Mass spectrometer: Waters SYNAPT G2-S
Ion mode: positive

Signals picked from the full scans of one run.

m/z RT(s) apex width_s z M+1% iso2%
216.063 90 9.3e2 9 - - -
181.086 90 8.8e2 9 - - -
255.134 90 8.4e2 35 - - -
140.034 90 8.0e2 13 - - -
299.159 90 8.0e2 33 - - -
163.112 90 7.6e2 13 - - -
193.121 90 7.3e2 12 - - -
191.118 90 7.3e2 10 - - -
250.144 90 6.7e2 16 - - -
192.065 90 6.6e2 11 - - -
178.122 90 6.6e2 10 - - -
176.107 90 6.2e2 15 - - -
217.123 90 6.2e2 17 - - -
226.180 90 6.2e2 6 - - -
211.144 90 6.1e2 14 - - -
253.144 90 5.6e2 20 - - -
117.070 90 5.5e2 9 - - -
122.024 91 2.8e3 14 - - -
137.046 91 2.8e3 18 - - -
230.139 91 2.7e3 14 1 24 -
166.086 91 1.8e3 15 - - -
188.073 91 1.6e3 13 - - -
240.269 91 1.5e3 20 - - -
196.097 91 1.4e3 12 - - -
209.129 91 1.2e3 12 - - -
207.115 91 1.2e3 9 - - -
162.091 91 1.1e3 9 - - -
308.086 91 1.1e3 12 - - -
173.092 91 1.0e3 13 - - -
303.138 91 1.0e3 5 - - -
224.128 91 9.7e2 13 - - -
123.080 91 9.6e2 12 - - -
200.164 91 9.3e2 18 - - -
317.214 91 9.3e2 12 - - -
215.103 91 9.2e2 11 - - -
194.118 91 9.1e2 24 - - -
216.103 91 9.0e2 11 - - -
208.133 91 8.8e2 14 - - -
313.133 91 8.8e2 8 - - -
219.115 91 8.7e2 13 - - -
229.119 91 8.7e2 14 - - -
228.099 91 7.9e2 22 - - -
148.112 91 7.5e2 11 - - -
152.082 91 7.5e2 16 - - -
179.070 91 7.0e2 7 - - -
240.087 91 6.4e2 10 - - -
135.080 91 6.3e2 16 - - -
231.043 91 6.2e2 4 - - -
317.100 91 6.2e2 19 - - -
127.123 91 6.2e2 7 - - -
613.181 91 6.1e2 11 - - -
243.134 91 6.0e2 7 - - -
208.170 91 5.9e2 18 - - -
250.107 91 5.8e2 10 - - -
160.076 91 5.6e2 15 - - -
206.118 91 5.6e2 12 - - -
192.138 91 5.4e2 22 - - -
242.139 91 5.3e2 9 - - -
283.120 91 5.2e2 12 - - -
115.054 91 5.2e2 9 - - -
142.050 91 5.2e2 10 - - -
119.035 92 3.0e3 10 - - -
304.300 92 3.0e3 22 1 23 -
244.118 92 2.6e3 12 - - -
133.043 92 2.6e3 6 - - -
132.102 92 2.4e3 8 - - -
137.059 92 2.2e3 9 - - -
208.096 92 2.0e3 13 - - -
486.502 92 1.8e3 22 1 45 -
210.076 92 1.8e3 11 - - -
150.112 92 1.4e3 6 - - -
156.102 92 1.2e3 11 - - -
459.475 92 1.1e3 18 - - -
180.102 92 1.0e3 9 - - -
370.959 92 9.8e2 14 - - -
174.091 92 8.9e2 8 - - -
143.072 92 8.5e2 8 - - -
194.129 92 8.3e2 9 - - -
332.115 92 8.2e2 12 - - -
167.070 92 8.1e2 12 - - -
193.098 92 7.9e2 10 - - -
195.101 92 7.5e2 11 - - -
126.066 92 7.4e2 20 - - -
254.138 92 7.1e2 13 - - -
283.123 92 7.1e2 13 - - -
191.107 92 6.8e2 14 - - -
176.042 92 6.8e2 14 - - -
260.186 92 6.8e2 14 - - -
189.128 92 6.7e2 17 - - -
186.112 92 6.7e2 19 - - -
325.142 92 6.6e2 4 - - -
235.108 92 6.1e2 10 - - -
154.086 92 5.9e2 12 - - -
373.240 92 5.6e2 18 - - -
128.071 92 5.6e2 12 - - -
220.134 92 5.6e2 17 - - -
146.060 92 5.5e2 11 - - -
205.120 92 5.4e2 9 - - -
342.138 92 5.2e2 7 - - -
216.123 92 5.2e2 7 - - -
135.092 93 2.6e3 6 - - -
147.092 93 2.2e3 13 - - -
190.087 93 1.6e3 10 - - -
226.144 93 1.4e3 16 - - -
227.101 93 1.2e3 6 - - -
284.331 93 1.2e3 22 - - -
248.127 93 1.2e3 8 - - -
175.086 93 1.1e3 13 - - -
138.054 93 1.0e3 18 - - -
245.126 93 8.6e2 9 - - -
213.124 93 7.8e2 13 - - -
109.101 93 7.7e2 20 - - -
188.128 93 7.5e2 7 - - -
219.137 93 6.7e2 5 - - -
200.092 93 6.7e2 16 - - -
399.107 93 5.8e2 7 - - -
170.045 93 5.8e2 15 - - -
835.238 93 5.5e2 17 - - -
175.123 93 5.4e2 6 - - -
180.138 93 5.2e2 20 - - -
137.107 94 1.6e3 13 - - -
143.082 94 1.4e3 14 - - -
146.118 94 1.2e3 11 - - -
149.096 94 1.1e3 14 - - -
550.627 94 1.0e3 26 - - -
154.061 94 9.4e2 11 - - -
124.039 94 8.4e2 15 - - -
229.154 94 7.6e2 12 - - -
283.074 94 7.1e2 17 - - -
286.106 94 6.8e2 13 - - -
451.160 94 5.1e2 9 - - -
248.149 95 1.9e3 15 - - -
106.029 95 1.5e3 20 - - -
170.117 95 1.2e3 12 - - -
122.047 95 1.1e3 21 - - -
536.164 95 1.0e3 72 - - -
180.104 95 8.4e2 8 - - -
283.105 95 7.7e2 21 - - -
360.147 95 7.2e2 11 - - -
246.049 95 6.7e2 15 - - -
140.046 95 5.5e2 9 - - -
122.096 95 5.4e2 22 - - -
458.471 96 2.8e3 21 - - -
832.239 96 1.2e3 26 - - -
163.123 97 1.9e3 10 - - -
687.199 97 8.8e2 11 1 46 -
185.066 99 9.3e2 15 - - -
761.222 99 6.0e2 12 - - -
834.229 101 5.7e2 8 - - -
126.091 102 5.2e2 30 - - -
169.134 103 2.2e3 6 - - -
164.107 103 8.5e2 8 - - -
184.133 104 1.0e3 4 - - -
119.060 104 6.4e2 18 - - -
388.393 104 5.9e2 68 - - -
159.092 105 1.0e3 14 - - -
297.123 105 9.2e2 25 1 24 -
834.248 105 5.4e2 12 - - -
193.133 106 1.6e3 9 1 18 -
261.098 106 5.7e2 5 - - -
181.133 107 1.2e3 16 - - -
115.062 107 9.1e2 18 - - -
136.048 108 1.6e3 29 - - -
229.064 108 8.1e2 25 - - -
305.087 108 6.1e2 8 - - -
180.149 109 8.8e2 5 - - -
178.134 109 8.7e2 10 - - -
152.022 110 1.1e3 30 - - -
152.107 111 1.9e3 44 - - -
139.123 111 1.0e3 11 - - -
121.076 111 5.3e2 7 - - -
293.030 112 6.8e2 22 - - -
137.067 113 7.1e2 10 - - -
392.189 113 5.5e2 18 - - -
350.086 115 5.8e2 28 - - -
179.116 115 5.7e2 9 - - -
206.046 116 2.3e3 28 1 9 -
520.339 116 2.3e3 8 1 28 -
154.098 116 1.5e3 7 - - -
289.047 116 1.4e3 31 - - -
213.126 116 5.9e2 10 - - -
188.074 117 2.6e3 7 - - -
124.076 117 1.6e3 11 - - -
245.095 117 9.6e2 8 - - -
213.123 117 8.5e2 10 - - -
496.339 118 1.4e3 7 1 21 -
141.102 118 1.0e3 13 - - -
143.082 118 9.5e2 14 - - -
128.107 118 8.7e2 6 - - -
148.076 119 1.1e3 25 - - -
309.004 120 6.1e2 25 - - -
280.090 120 5.4e2 22 - - -
115.087 121 5.4e2 9 - - -
118.123 122 2.7e3 6 1 10 -
115.063 122 8.4e2 5 - - -
632.173 122 7.7e2 10 1 39 -
291.044 122 6.1e2 30 - - -
100.112 122 5.0e2 4 - - -
121.065 123 2.3e3 9 - - -
167.118 124 1.8e3 12 - - -
128.082 124 1.1e3 12 - - -
269.080 124 8.3e2 9 - - -
371.167 124 8.2e2 13 - - -
224.030 124 8.0e2 20 - - -
240.004 124 7.8e2 23 - - -
255.977 124 7.4e2 21 - - -
489.102 125 1.1e3 19 - - -
397.070 125 6.0e2 14 - - -
299.160 125 5.5e2 8 - - -
129.102 126 2.4e3 6 - - -
122.060 126 1.3e3 9 - - -
313.071 126 1.3e3 19 - - -
123.092 126 1.0e3 9 - - -
293.074 126 9.2e2 13 - - -
482.359 126 8.5e2 6 - - -
127.071 126 7.1e2 15 - - -
503.117 126 5.7e2 6 - - -
180.138 126 5.7e2 13 - - -
267.136 126 5.6e2 6 - - -
158.129 126 5.3e2 10 - - -
135.092 127 3.0e3 9 - - -
227.139 127 2.7e3 6 - - -
154.072 127 2.1e3 8 - - -
372.238 127 1.9e3 14 - - -
134.060 127 1.8e3 7 - - -
611.183 127 1.7e3 75 - - -
149.060 127 1.5e3 7 - - -
208.096 127 1.5e3 21 - - -
409.183 127 1.4e3 10 - - -
425.156 127 1.4e3 10 - - -
445.112 127 1.4e3 13 - - -
362.369 127 1.3e3 23 - - -
278.137 127 1.1e3 10 - - -
126.077 127 9.8e2 9 - - -
106.065 127 8.2e2 10 - - -
310.147 127 7.3e2 14 - - -
145.134 127 7.2e2 6 - - -
240.122 127 7.1e2 16 - - -
433.113 127 6.7e2 18 - - -
220.134 127 6.1e2 24 - - -
181.072 127 6.0e2 17 - - -
169.097 127 5.7e2 20 - - -
294.111 127 5.7e2 6 - - -
188.106 127 5.6e2 20 - - -
301.212 128 3.0e3 14 1 19 -
336.070 128 2.3e3 8 - - -
255.073 128 1.4e3 11 - - -
182.081 128 1.4e3 17 - - -
320.097 128 1.3e3 10 - - -
136.076 128 1.1e3 24 - - -
209.103 128 1.1e3 23 - - -
242.113 128 1.1e3 10 - - -
163.042 128 9.5e2 12 - - -
133.101 128 9.4e2 21 - - -
248.127 128 9.4e2 7 - - -
296.064 128 8.9e2 11 - - -
272.096 128 8.3e2 8 - - -
211.108 128 8.2e2 26 - - -
202.048 128 8.1e2 11 - - -
268.154 128 7.9e2 14 - - -
244.155 128 7.8e2 21 - - -
214.107 128 7.8e2 22 - - -
140.070 128 6.9e2 9 - - -
230.139 128 6.8e2 10 - - -
256.062 128 6.6e2 7 - - -
208.133 128 6.5e2 10 - - -
165.055 128 6.5e2 24 - - -
293.151 128 6.2e2 16 - - -
427.170 128 6.0e2 8 - - -
225.124 128 5.9e2 46 - - -
325.147 128 5.7e2 9 - - -
219.138 128 5.6e2 22 - - -
388.136 128 5.5e2 11 - - -
119.085 128 5.5e2 33 - - -
264.039 128 5.5e2 12 - - -
251.162 128 5.4e2 6 - - -
330.227 128 5.4e2 16 - - -
301.125 128 5.4e2 8 - - -
292.152 128 5.3e2 10 - - -
217.123 128 5.2e2 22 - - -
297.167 128 5.2e2 9 - - -
313.032 129 2.3e3 11 - - -
269.077 129 2.2e3 14 - - -
541.094 129 2.0e3 14 1 36 -
130.086 129 1.9e3 24 - - -
246.133 129 1.8e3 16 - - -
270.095 129 1.6e3 9 - - -
226.144 129 1.6e3 23 - - -
175.150 129 1.5e3 16 - - -
252.159 129 1.5e3 14 - - -
194.081 129 1.5e3 16 - - -
233.092 129 1.5e3 26 - - -
167.057 129 1.4e3 13 - - -
257.095 129 1.4e3 15 - - -
210.087 129 1.3e3 8 - - -
479.070 129 1.3e3 15 - - -
515.537 129 1.2e3 27 - - -
374.253 129 1.2e3 17 - - -
165.066 129 1.1e3 11 - - -
415.101 129 8.5e2 13 - - -
209.128 129 8.4e2 19 - - -
404.110 129 8.2e2 12 - - -
326.037 129 8.2e2 17 - - -
286.069 129 8.2e2 12 - - -
411.199 129 7.9e2 8 - - -
439.100 129 7.6e2 13 - - -
158.060 129 7.5e2 16 - - -
206.117 129 7.4e2 21 - - -
293.136 129 7.0e2 15 - - -
250.144 129 7.0e2 17 - - -
193.097 129 6.9e2 20 - - -
443.152 129 6.8e2 8 - - -
171.114 129 6.7e2 18 - - -
256.119 129 6.6e2 18 - - -
249.069 129 6.6e2 7 - - -
226.180 129 6.5e2 21 - - -
527.057 129 6.4e2 11 - - -
201.126 129 6.4e2 8 - - -
217.098 129 6.1e2 16 - - -
483.184 129 6.1e2 7 - - -
202.097 129 6.0e2 24 - - -
323.121 129 5.9e2 11 - - -
280.117 129 5.8e2 10 - - -
220.097 129 5.8e2 24 - - -
253.157 129 5.7e2 9 - - -
242.102 129 5.7e2 30 - - -
212.128 129 5.6e2 46 - - -
170.129 129 5.5e2 14 - - -
142.097 129 5.2e2 13 - - -
459.124 129 5.2e2 13 - - -
108.081 129 5.2e2 8 - - -
283.111 129 5.1e2 15 - - -
153.103 129 5.1e2 10 - - -
114.091 129 5.1e2 21 - - -
349.025 129 5.1e2 8 - - -
238.105 131 2.9e3 11 - - -
187.123 131 2.4e3 22 - - -
179.118 131 2.0e3 11 - - -
266.137 131 1.7e3 14 - - -
264.121 131 1.6e3 11 - - -
309.110 131 1.4e3 17 - - -
298.113 131 1.4e3 7 - - -
248.090 131 1.3e3 13 - - -
291.084 131 1.2e3 14 - - -
229.119 131 1.1e3 13 - - -
185.129 131 1.1e3 5 - - -
248.063 131 1.0e3 17 - - -
252.121 131 9.9e2 18 - - -
312.131 131 9.6e2 14 - - -
143.118 131 9.3e2 13 - - -
310.164 131 9.0e2 12 - - -
272.094 131 8.7e2 22 - - -
495.045 131 8.4e2 15 - - -
309.049 131 8.4e2 10 - - -
135.030 131 8.3e2 24 - - -
245.095 131 8.2e2 23 - - -
236.091 131 7.9e2 14 - - -
133.076 131 7.8e2 12 - - -
198.112 131 7.4e2 28 - - -
238.145 131 7.4e2 12 - - -
295.151 131 7.1e2 10 - - -
191.107 131 6.5e2 20 - - -
326.196 131 6.4e2 14 - - -
308.148 131 6.4e2 5 - - -
210.112 131 6.3e2 22 - - -
203.035 131 6.3e2 9 - - -
226.068 131 6.0e2 11 - - -
260.072 131 5.9e2 11 - - -
254.080 131 5.9e2 15 - - -
398.254 131 5.6e2 9 - - -
253.120 131 5.4e2 17 - - -
168.102 131 5.3e2 14 - - -
151.112 131 5.0e2 28 - - -
146.117 132 2.3e3 9 - - -
260.078 132 9.0e2 14 - - -
192.087 132 8.4e2 18 - - -
289.123 132 8.1e2 12 - - -
203.109 132 7.6e2 14 - - -
120.081 132 7.5e2 17 - - -
249.110 132 7.1e2 14 - - -
355.070 132 6.3e2 29 - - -
181.054 132 6.3e2 9 - - -
270.078 133 1.2e3 8 - - -
272.063 133 1.1e3 22 - - -
100.076 133 9.1e2 16 - - -
240.101 133 6.7e2 20 - - -
221.129 133 6.5e2 27 - - -
251.114 133 6.2e2 13 - - -
168.066 133 6.1e2 13 - - -
131.085 133 6.0e2 17 - - -
152.070 134 2.5e3 35 1 17 -
202.107 134 2.2e3 13 - - -
208.071 134 1.9e3 16 - - -
212.092 134 1.6e3 14 - - -
612.181 134 1.3e3 49 - - -
200.092 134 1.3e3 24 - - -
216.123 134 1.2e3 24 - - -
687.199 134 1.2e3 29 - - -
242.139 134 1.1e3 12 - - -
147.055 134 1.0e3 15 - - -
